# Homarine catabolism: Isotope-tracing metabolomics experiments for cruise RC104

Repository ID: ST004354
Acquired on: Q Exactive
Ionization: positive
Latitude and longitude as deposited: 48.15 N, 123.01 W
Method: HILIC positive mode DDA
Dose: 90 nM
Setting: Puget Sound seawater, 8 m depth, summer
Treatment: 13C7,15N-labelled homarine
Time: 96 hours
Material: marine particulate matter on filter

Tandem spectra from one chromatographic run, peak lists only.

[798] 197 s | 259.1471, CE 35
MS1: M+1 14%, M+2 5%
(217.1585 1000) (231.1740 382) (189.1268 366) (203.1060 317) (168.2170 283)
(124.8871 279) (166.8478 268) (187.9416 259) (205.8750 253) (151.9359 252)
(56.0502 222)

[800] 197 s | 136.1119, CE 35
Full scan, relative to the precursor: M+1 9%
(136.1120 1000) (121.0888 18)

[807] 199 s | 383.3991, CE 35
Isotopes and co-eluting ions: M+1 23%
(193.1335 1000) (313.1750 440) (145.0855 247) (187.0960 234) (324.2461 188)
(67.0548 180) (365.2065 174) (62.9585 171) (157.1753 151) (70.9810 148)
(83.9597 140) (249.0846 140) (196.1691 131)

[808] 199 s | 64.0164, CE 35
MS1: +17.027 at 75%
(64.0188 1000) (57.8934 413)

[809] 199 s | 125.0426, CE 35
(125.0428 1000) (102.0222 44) (120.0327 39) (81.0534 34) (84.0813 31)
(97.0765 25) (97.0482 16) (108.0812 15) (107.0863 12)

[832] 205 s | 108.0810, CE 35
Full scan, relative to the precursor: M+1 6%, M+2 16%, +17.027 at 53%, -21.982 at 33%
(108.0810 1000) (93.0574 9) (67.0548 8) (83.0762 8) (83.9565 8)
(55.9870 7) (86.8763 7)

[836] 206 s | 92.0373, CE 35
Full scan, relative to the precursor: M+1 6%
(52.0189 1000) (65.0267 193) (92.0373 125) (66.9803 71) (66.0219 66)
(54.9119 59)

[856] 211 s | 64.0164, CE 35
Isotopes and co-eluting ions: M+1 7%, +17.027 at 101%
(64.0189 1000) (51.3820 593) (51.4021 589) (56.8973 583) (54.8110 547)
(53.6462 527)

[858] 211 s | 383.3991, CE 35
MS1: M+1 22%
(193.1331 1000) (187.0966 285) (313.1755 265) (70.0658 188) (67.0547 168)
(98.9899 137) (128.9535 131) (278.3416 130)

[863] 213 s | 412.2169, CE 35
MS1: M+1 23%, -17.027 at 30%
(184.0732 1000) (215.1272 830) (412.2173 796) (123.0807 764) (286.1608 492)
(369.1801 485) (248.2749 484) (95.0856 474) (59.0609 434) (83.0319 425)
(81.0704 421) (143.9669 417) (66.9112 413) (335.2091 412)

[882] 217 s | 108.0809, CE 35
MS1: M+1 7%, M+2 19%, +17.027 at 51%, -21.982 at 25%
(108.0810 1000) (95.0523 7)

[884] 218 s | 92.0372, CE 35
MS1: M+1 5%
(52.0189 1000) (65.0267 215) (92.0374 135) (66.0220 94)

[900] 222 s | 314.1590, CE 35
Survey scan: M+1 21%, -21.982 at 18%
(91.0547 1000) (72.9070 927) (239.2180 901) (226.8656 830) (99.8778 785)
(74.0970 769) (292.9387 760) (182.2357 729) (90.9034 724)

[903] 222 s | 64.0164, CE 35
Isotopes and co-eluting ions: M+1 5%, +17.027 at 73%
(64.0188 1000) (60.7742 690) (51.0187 633) (56.9497 631)

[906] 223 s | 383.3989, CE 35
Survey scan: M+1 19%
(193.1334 1000) (313.1763 332) (67.0550 267) (226.8659 237) (70.0658 219)
(195.1066 204) (187.0961 195) (172.8173 174) (256.2926 166) (93.0487 163)
(102.9199 158) (219.8941 151) (125.0235 150)

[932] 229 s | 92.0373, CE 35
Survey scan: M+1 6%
(52.0189 1000) (65.0266 313) (92.0374 176) (66.0219 113) (62.0906 92)
(73.0024 92) (70.0169 82) (64.9911 80)

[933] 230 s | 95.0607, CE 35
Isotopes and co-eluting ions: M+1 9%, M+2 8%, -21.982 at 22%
(95.0607 1000) (54.0345 286) (53.9982 152) (67.0549 147) (72.0285 146)
(68.0501 80) (81.0337 79)

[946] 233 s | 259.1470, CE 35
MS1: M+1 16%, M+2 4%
(220.9543 1000) (140.0622 602) (189.1637 563) (217.1598 538) (220.9432 454)
(173.1329 402) (138.0624 392) (149.8130 391) (208.8044 342) (139.0656 338)
(140.0566 319) (213.1631 310) (199.1482 302) (210.1609 272) (208.1038 260)

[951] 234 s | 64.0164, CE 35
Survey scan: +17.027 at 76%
(64.0189 1000) (61.9370 836) (55.0901 758) (59.9048 740) (50.6345 738)

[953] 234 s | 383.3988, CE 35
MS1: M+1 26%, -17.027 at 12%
(193.1334 1000) (219.0612 618) (313.1754 444) (187.0964 363) (165.1388 197)
(72.8760 190) (69.9048 187) (213.1963 169) (196.1688 168) (323.3090 165)
(92.0741 153) (83.0095 143) (300.7498 141) (75.9940 141)

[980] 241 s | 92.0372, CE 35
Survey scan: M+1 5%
(52.0189 1000) (65.0267 156) (92.0373 95) (61.8866 65)

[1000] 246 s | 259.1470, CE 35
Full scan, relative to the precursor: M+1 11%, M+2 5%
(215.1693 1000) (217.1590 469) (215.1563 265) (57.0707 213) (173.1326 167)
(231.1741 165) (72.9050 134) (83.0717 120)

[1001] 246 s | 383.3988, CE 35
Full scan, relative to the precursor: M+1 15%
(217.1080 1000) (193.1336 872) (313.1748 318) (379.8763 203) (158.9740 163)
(103.0392 161) (187.0961 161) (365.2073 160) (333.0192 148) (92.0595 146)
(364.8669 141) (69.9486 135) (256.2404 134) (159.2070 129) (65.0325 125)
(85.0959 119) (61.9614 118)

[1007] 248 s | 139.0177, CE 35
(121.0397 1000) (56.9655 84) (68.0501 40) (93.0453 38) (94.0655 30)

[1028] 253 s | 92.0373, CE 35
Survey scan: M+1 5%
(52.0190 1000) (65.0267 217) (92.0371 96) (66.0219 93) (79.9097 63)
(69.9602 52)

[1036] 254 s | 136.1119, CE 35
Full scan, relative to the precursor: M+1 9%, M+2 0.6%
(136.1120 1000) (121.0887 18)

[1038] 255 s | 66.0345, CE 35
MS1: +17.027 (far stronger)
(66.0345 1000) (55.1553 29) (50.3170 24) (52.7566 24)

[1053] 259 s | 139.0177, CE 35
(121.0397 1000) (56.9655 99) (68.0503 46) (93.0449 35) (111.0916 35)

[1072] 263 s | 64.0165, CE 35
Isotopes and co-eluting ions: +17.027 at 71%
(64.0189 1000) (59.0466 409) (50.9308 388)

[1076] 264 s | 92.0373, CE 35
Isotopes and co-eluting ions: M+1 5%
(52.0189 1000) (65.0266 258) (92.0372 179) (79.9335 85) (80.0121 76)
(82.9532 71)
